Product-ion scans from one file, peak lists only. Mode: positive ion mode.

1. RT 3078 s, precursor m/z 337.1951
"mz","Abund"
"69.0706","944"
"85.0648","678"
"95.0858","857"
"111.1157","1000"
"112.0856","556"
"141.0886","519"
"142.0769","618"
"145.0996","857"
"223.1463","537"
"231.8377","802"
"273.2097","527"
"277.1722","562"
"290.0202","520"
"319.0681","524"

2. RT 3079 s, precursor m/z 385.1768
"mz","Abund"
"95.0834","567"
"167.0690","561"
"177.1267","822"
"187.1509","749"
"202.1040","799"
"225.0151","585"
"241.0837","736"
"289.0857","590"
"298.0730","916"
"299.1027","961"
"324.7428","1000"
"339.2584","631"
"349.1926","626"
"367.1648","732"

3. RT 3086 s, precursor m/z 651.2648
"mz","Abund"
"165.0914","74"
"199.0796","81"
"299.0941","81"
"301.1099","87"
"333.1411","81"
"429.1487","78"
"445.1627","100"
"515.9142","115"
"554.2773","75"
"606.5081","89"
"617.2449","69"
"622.6427","72"
"633.5573","117"
"651.2650","1000"

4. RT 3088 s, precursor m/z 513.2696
"mz","Abund"
"43.0185","93"
"123.1161","103"
"179.1019","87"
"205.0810","91"
"293.1383","115"
"321.1924","101"
"323.1482","82"
"337.1343","81"
"337.2308","1000"
"359.9680","100"
"372.9604","72"
"396.1435","106"
"478.2629","75"
"513.2638","324"

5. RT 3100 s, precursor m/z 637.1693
"mz","Abund"
"82.0723","110"
"209.1045","56"
"303.1163","229"
"307.0983","80"
"325.0974","96"
"331.1552","62"
"332.1625","83"
"357.0365","815"
"357.1099","76"
"358.0491","75"
"371.1152","95"
"443.1895","91"
"602.1459","73"
"637.1671","1000"

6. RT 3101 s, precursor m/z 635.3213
"mz","Abund"
"70.0641","271"
"142.0616","101"
"202.0780","93"
"275.1133","92"
"303.1202","211"
"327.1648","360"
"331.1625","1000"
"343.1625","102"
"357.0349","186"
"411.1556","106"
"419.2403","80"
"429.1667","82"
"441.2679","75"
"571.2122","69"

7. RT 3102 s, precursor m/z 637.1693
"mz","Abund"
"86.0980","81"
"104.1062","52"
"236.1294","53"
"303.1169","274"
"331.1585","48"
"332.1625","95"
"345.1808","81"
"357.0389","1000"
"358.0446","53"
"443.1833","113"
"465.2538","78"
"549.6470","55"
"619.2241","88"
"637.1675","648"

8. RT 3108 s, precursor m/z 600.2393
"mz","Abund"
"101.0954","157"
"129.0636","193"
"236.9243","161"
"255.1156","182"
"298.1254","167"
"314.1194","193"
"315.1152","142"
"320.0831","478"
"321.0873","242"
"389.2285","168"
"414.2723","146"
"503.3081","147"
"582.2370","600"
"600.2477","1000"

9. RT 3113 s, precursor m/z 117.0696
"mz","Abund"
"55.9347","82"
"60.9872","22"
"67.9353","74"
"71.9294","1000"
"72.9371","688"
"75.9255","41"
"84.9373","122"
"88.9320","284"
"115.0535","54"

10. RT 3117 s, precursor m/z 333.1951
"mz","Abund"
"95.0856","247"
"96.0896","307"
"97.0641","360"
"97.1011","306"
"107.0852","251"
"123.0792","319"
"125.0232","378"
"159.0757","335"
"207.1709","266"
"215.1394","283"
"273.1176","301"
"283.1015","233"
"315.1992","254"
"333.1969","1000"

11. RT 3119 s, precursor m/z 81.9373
"mz","Abund"
"41.0402","133"
"42.0424","1000"
"42.0624","68"
"53.0394","633"
"54.0427","577"
"67.0399","277"
"77.0374","316"
"78.0402","286"
"80.0487","733"

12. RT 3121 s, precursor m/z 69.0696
"mz","Abund"
"41.0387","1000"
"42.0345","622"

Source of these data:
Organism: Homo sapiens
Instrument: 6545 Q-TOF LC/MS
Title: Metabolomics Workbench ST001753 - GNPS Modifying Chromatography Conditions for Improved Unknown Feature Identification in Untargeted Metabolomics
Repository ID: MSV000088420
